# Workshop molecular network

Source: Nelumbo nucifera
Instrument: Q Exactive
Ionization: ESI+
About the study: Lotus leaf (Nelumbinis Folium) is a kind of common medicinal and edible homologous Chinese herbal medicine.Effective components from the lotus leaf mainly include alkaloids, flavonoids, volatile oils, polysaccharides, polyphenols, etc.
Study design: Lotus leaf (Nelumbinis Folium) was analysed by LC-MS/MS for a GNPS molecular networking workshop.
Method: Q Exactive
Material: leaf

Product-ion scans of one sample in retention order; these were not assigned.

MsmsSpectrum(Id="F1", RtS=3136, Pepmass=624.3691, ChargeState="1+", ms2=[(193.1586,6),(212.1178,44),(219.1739,100),(220.1772,17),(288.1476,6),(313.1440,28),(314.1471,6),(406.2016,12),(545.2173,14),(546.2209,6)])

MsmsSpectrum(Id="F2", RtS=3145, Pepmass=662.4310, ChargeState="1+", ms2=[(89.0602,5),(212.1179,19),(219.1740,100),(220.1774,13),(233.1531,62),(234.1564,9),(250.1799,4),(351.2057,7),(444.2636,28),(445.2650,9)])

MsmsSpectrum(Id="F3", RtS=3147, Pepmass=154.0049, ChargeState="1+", ms2=[(88.0046,100),(89.0023,80),(97.0098,35),(98.0075,23),(100.0147,19),(101.0114,21),(111.0204,20),(112.0180,20),(113.9637,36),(115.9641,16)])

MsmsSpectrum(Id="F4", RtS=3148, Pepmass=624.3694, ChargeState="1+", ms2=[(212.1179,36),(213.1216,5),(219.1740,100),(220.1776,15),(288.1497,6),(313.1447,25),(314.1470,6),(340.3209,5),(406.2030,11)])

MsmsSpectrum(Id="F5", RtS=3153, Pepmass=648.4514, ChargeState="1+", ms2=[(212.1178,17),(219.1739,100),(220.1773,17),(428.2690,6),(430.2841,7)])

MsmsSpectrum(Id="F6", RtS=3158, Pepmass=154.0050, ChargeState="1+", ms2=[(88.0046,100),(89.0023,79),(97.0098,33),(98.0075,28),(100.0146,23),(101.0115,18),(111.0204,22),(112.0180,21),(113.9637,35),(115.9641,18)])

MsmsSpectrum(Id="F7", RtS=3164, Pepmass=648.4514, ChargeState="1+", ms2=[(212.1178,18),(219.1739,100),(220.1773,18),(428.2688,7),(429.2720,4),(430.2838,7)])

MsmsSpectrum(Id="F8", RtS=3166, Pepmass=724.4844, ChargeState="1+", ms2=[(219.1740,100),(220.1775,20),(288.1491,23),(504.2993,6)])

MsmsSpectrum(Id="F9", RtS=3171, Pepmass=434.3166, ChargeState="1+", ms2=[(106.0654,8),(212.1179,41),(212.2369,19),(213.1211,62),(214.1246,30),(219.1739,43),(220.1774,100),(221.1804,67),(222.1830,9),(434.3163,63)])

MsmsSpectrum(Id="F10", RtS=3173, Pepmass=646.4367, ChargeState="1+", ms2=[(212.1178,7),(219.1739,100),(220.1773,10),(428.2690,28),(429.2723,9),(430.2835,4)])

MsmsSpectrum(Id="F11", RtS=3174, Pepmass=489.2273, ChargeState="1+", ms2=[(105.0701,100),(106.0734,9),(119.0492,11),(212.1178,11),(219.1740,39),(220.1774,6),(247.9255,21),(249.9233,7),(448.0818,15),(450.0797,8)])

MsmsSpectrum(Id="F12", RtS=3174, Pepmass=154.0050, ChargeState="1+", ms2=[(88.0046,100),(89.0023,83),(97.0098,34),(98.0075,23),(100.0146,22),(101.0114,20),(111.0204,23),(112.0180,21),(113.9637,30),(115.9642,19)])

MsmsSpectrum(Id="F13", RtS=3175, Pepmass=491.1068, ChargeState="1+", ms2=[(105.0701,100),(106.0734,15),(119.0492,11),(212.1179,13),(219.1740,33),(220.1774,9),(247.9255,12),(249.9233,14),(448.0815,6),(450.0799,11)])

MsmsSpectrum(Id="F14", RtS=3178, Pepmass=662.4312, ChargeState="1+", ms2=[(212.1179,16),(219.1739,100),(220.1772,13),(233.1532,68),(234.1563,9),(250.1793,4),(251.1287,9),(351.2060,7),(444.2632,23),(445.2665,9)])

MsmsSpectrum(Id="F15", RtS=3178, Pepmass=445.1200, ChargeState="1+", ms2=[(73.0473,38),(91.0579,41),(167.0553,22),(212.1177,47),(219.1739,100),(220.1775,25),(233.1532,100),(359.0279,32),(428.2697,29),(443.3345,22)])

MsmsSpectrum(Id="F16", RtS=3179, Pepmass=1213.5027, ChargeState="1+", ms2=[(519.2390,4),(547.2335,13),(579.2598,14),(580.2634,4),(607.2542,100),(608.2576,33)])

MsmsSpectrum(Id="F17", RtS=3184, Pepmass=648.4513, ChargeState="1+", ms2=[(212.1179,19),(219.1740,100),(220.1773,19),(428.2690,8),(429.2720,4),(430.2840,8)])

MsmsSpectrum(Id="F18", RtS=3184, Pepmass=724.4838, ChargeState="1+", ms2=[(219.1740,100),(220.1775,15),(288.1490,22),(289.1524,4)])

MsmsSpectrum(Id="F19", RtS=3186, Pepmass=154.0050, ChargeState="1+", ms2=[(88.0046,100),(89.0023,83),(97.0098,35),(98.0075,27),(100.0146,24),(101.0115,22),(111.0204,24),(112.0180,21),(113.9637,28),(115.9641,20)])

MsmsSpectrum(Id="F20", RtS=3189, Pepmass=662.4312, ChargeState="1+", ms2=[(212.1178,19),(219.1739,100),(220.1775,12),(233.1531,78),(234.1564,13),(250.1793,5),(251.1286,8),(351.2054,8),(444.2636,31),(445.2666,9)])

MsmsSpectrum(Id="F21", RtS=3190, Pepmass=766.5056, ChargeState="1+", ms2=[(116.1069,5),(136.0868,9),(212.1178,23),(219.1739,100),(220.1773,13),(237.1128,19),(313.1440,8),(330.1704,4),(430.2849,4),(548.3361,6)])

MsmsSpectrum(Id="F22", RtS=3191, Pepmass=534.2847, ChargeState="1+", ms2=[(105.0701,100),(106.0734,8),(111.0442,4),(119.0492,13),(219.1743,8),(249.1116,10)])

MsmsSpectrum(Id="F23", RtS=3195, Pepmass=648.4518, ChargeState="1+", ms2=[(212.1179,20),(219.1739,100),(220.1773,17),(428.2691,4),(430.2844,8)])

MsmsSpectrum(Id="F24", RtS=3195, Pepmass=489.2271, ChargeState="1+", ms2=[(105.0701,100),(106.0734,9),(119.0492,12),(219.1740,18),(247.9255,9),(448.0818,7)])

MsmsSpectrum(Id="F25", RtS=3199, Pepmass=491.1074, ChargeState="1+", ms2=[(105.0701,100),(106.0734,14),(119.0492,11),(212.1179,16),(219.1740,50),(220.1774,12),(247.9256,18),(249.9232,22),(448.0818,9),(450.0799,17)])

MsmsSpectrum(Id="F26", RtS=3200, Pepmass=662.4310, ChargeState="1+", ms2=[(89.0601,8),(212.1178,21),(219.1740,100),(220.1773,13),(233.1531,86),(234.1565,14),(251.1286,7),(351.2063,7),(444.2638,30),(445.2660,8)])

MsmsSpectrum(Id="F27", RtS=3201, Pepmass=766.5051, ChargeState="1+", ms2=[(136.0868,11),(212.1178,24),(219.1739,100),(220.1773,15),(237.1130,21),(313.1436,6),(330.1706,4),(430.2845,6),(548.3379,7)])

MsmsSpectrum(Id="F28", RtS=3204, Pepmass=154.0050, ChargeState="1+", ms2=[(88.0046,100),(89.0023,77),(97.0098,30),(98.0075,24),(100.0146,22),(101.0113,20),(111.0204,23),(112.0180,22),(113.9637,24),(115.9641,20)])

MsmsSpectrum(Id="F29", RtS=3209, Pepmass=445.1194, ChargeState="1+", ms2=[(73.0474,55),(91.0578,66),(167.0552,35),(212.1178,47),(219.1738,28),(233.1531,100),(359.0280,50),(360.0278,19),(428.2689,27),(443.3336,29)])

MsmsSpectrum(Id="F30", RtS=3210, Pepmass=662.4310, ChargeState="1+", ms2=[(89.0601,8),(212.1179,22),(219.1740,100),(220.1773,14),(233.1532,98),(234.1565,19),(250.1800,6),(351.2066,8),(444.2638,32),(445.2668,10)])

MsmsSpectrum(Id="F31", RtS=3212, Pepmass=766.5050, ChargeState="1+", ms2=[(136.0869,9),(212.1179,22),(219.1740,100),(220.1775,13),(237.1130,21),(313.1440,10),(430.2853,5),(548.3376,5)])

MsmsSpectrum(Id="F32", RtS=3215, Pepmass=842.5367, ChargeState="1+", ms2=[(212.1179,16),(219.1740,100),(220.1775,12),(313.1443,20),(314.1472,4),(406.2024,6)])

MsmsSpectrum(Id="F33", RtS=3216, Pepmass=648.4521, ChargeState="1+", ms2=[(212.1178,18),(219.1740,100),(220.1774,16),(430.2843,8)])

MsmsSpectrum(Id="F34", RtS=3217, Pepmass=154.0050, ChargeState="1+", ms2=[(88.0046,100),(89.0023,81),(97.0098,33),(98.0075,25),(100.0146,25),(101.0115,20),(111.0204,24),(112.0180,22),(113.9637,24),(115.9641,20)])

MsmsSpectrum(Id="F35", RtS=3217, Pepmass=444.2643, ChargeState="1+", ms2=[(73.0474,24),(91.0578,28),(149.0447,9),(167.0553,16),(212.1179,26),(219.1740,13),(233.1532,100),(234.1564,15),(359.0279,28),(444.2636,12)])

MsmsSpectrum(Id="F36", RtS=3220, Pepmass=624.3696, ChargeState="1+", ms2=[(141.1133,18),(193.1584,9),(212.1179,40),(213.1210,5),(219.1740,100),(220.1773,17),(288.1495,7),(313.1442,25),(314.1472,7),(406.2020,11)])

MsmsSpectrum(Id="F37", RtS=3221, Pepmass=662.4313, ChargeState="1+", ms2=[(212.1178,24),(219.1739,79),(220.1773,12),(233.1530,100),(234.1564,16),(238.0966,4),(250.1794,6),(351.2060,11),(444.2636,34),(445.2670,11)])

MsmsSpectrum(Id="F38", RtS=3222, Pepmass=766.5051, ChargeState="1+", ms2=[(116.1070,4),(136.0868,9),(212.1178,22),(219.1740,100),(220.1774,17),(237.1130,24),(313.1444,12),(330.1715,4),(548.3401,4)])

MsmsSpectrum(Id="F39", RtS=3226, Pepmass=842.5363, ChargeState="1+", ms2=[(212.1179,15),(219.1740,100),(220.1773,13),(313.1441,25),(314.1475,5),(406.2018,6)])

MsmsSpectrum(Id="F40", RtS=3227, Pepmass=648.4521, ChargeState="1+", ms2=[(212.1178,19),(219.1740,100),(220.1774,15),(430.2843,8)])

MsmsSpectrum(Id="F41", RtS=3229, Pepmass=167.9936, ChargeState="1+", ms2=[(84.9601,92),(102.9705,5),(125.9641,5),(125.9861,7),(142.9667,15),(143.9664,4),(167.9933,100)])

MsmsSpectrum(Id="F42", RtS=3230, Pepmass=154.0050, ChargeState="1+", ms2=[(88.0046,100),(89.0023,76),(97.0098,31),(98.0075,26),(100.0147,19),(101.0113,18),(111.0204,22),(112.0180,19),(113.9637,21),(115.9641,17)])

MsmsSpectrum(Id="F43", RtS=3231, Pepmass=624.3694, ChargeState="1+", ms2=[(141.1131,7),(212.1179,40),(213.1209,6),(219.1740,100),(220.1773,15),(288.1481,5),(313.1440,25),(314.1470,6),(406.2026,13),(407.2075,5)])

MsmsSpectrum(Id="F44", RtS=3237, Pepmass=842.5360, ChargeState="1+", ms2=[(212.1178,15),(219.1739,100),(220.1772,15),(313.1440,25),(314.1472,5),(406.2019,6)])

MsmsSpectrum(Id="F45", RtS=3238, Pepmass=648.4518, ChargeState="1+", ms2=[(212.1178,18),(219.1739,100),(220.1773,16),(430.2845,7)])

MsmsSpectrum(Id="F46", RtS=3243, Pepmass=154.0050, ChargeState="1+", ms2=[(88.0046,100),(89.0023,76),(97.0098,31),(98.0075,23),(100.0147,21),(101.0115,18),(111.0204,20),(112.0180,19),(113.9637,20),(115.9642,19)])

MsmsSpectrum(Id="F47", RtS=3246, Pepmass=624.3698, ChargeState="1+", ms2=[(95.0858,4),(212.1180,40),(213.1217,4),(219.1740,100),(220.1773,15),(288.1485,6),(313.1442,26),(314.1465,5),(406.2022,13)])

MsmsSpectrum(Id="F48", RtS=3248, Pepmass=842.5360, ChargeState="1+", ms2=[(212.1178,14),(219.1739,100),(220.1773,14),(313.1440,26),(314.1473,6),(406.2018,6)])

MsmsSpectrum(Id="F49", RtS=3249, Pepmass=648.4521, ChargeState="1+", ms2=[(212.1179,18),(219.1740,100),(220.1774,15),(430.2846,8)])

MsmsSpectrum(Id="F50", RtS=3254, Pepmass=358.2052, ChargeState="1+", ms2=[(317.1783,100),(318.1817,21),(335.1888,16)])

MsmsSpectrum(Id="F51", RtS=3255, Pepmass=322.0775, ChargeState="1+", ms2=[(95.0859,4),(97.1015,4),(281.0505,14),(282.2786,15),(283.0280,6),(299.0612,100),(300.0617,31),(301.0589,11),(320.2581,6)])

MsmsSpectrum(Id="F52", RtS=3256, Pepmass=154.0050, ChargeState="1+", ms2=[(88.0046,100),(89.0023,79),(97.0098,32),(98.0076,25),(100.0147,20),(101.0115,21),(111.0204,22),(112.0181,19),(113.9638,18),(115.9642,17)])

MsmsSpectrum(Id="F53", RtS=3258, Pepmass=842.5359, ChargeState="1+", ms2=[(212.1180,13),(219.1740,100),(220.1773,14),(313.1441,25),(314.1475,5),(406.2019,5)])

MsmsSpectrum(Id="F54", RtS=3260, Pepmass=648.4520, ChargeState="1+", ms2=[(212.1179,19),(219.1740,100),(220.1773,16),(430.2846,7)])

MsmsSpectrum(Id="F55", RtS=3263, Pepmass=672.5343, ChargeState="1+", ms2=[(89.0601,9),(133.0858,4),(219.1739,100),(220.1772,15),(317.1782,17),(318.1815,4),(319.1942,5),(337.2042,4)])

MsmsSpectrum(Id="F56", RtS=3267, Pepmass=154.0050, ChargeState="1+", ms2=[(88.0046,100),(89.0023,76),(97.0098,29),(98.0076,23),(100.0146,23),(101.0115,21),(111.0204,25),(112.0180,21),(113.9637,18),(115.9642,18)])

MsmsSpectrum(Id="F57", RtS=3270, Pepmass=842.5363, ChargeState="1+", ms2=[(212.1179,14),(219.1739,100),(220.1773,14),(313.1440,25),(314.1475,5),(406.2017,5)])

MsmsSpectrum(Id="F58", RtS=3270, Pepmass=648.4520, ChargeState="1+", ms2=[(212.1178,19),(219.1738,100),(220.1773,16),(430.2845,7)])

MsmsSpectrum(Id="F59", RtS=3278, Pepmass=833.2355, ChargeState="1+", ms2=[(219.1740,77),(220.1773,8),(247.9254,63),(248.9284,5),(249.9234,12),(270.9418,5),(448.0817,100),(449.0851,26),(450.0800,25)])

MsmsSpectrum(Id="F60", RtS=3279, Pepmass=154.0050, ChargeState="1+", ms2=[(88.0046,100),(89.0023,76),(97.0098,33),(98.0076,28),(100.0146,23),(101.0115,19),(111.0204,22),(112.0180,19),(113.9638,17),(115.9642,19)])
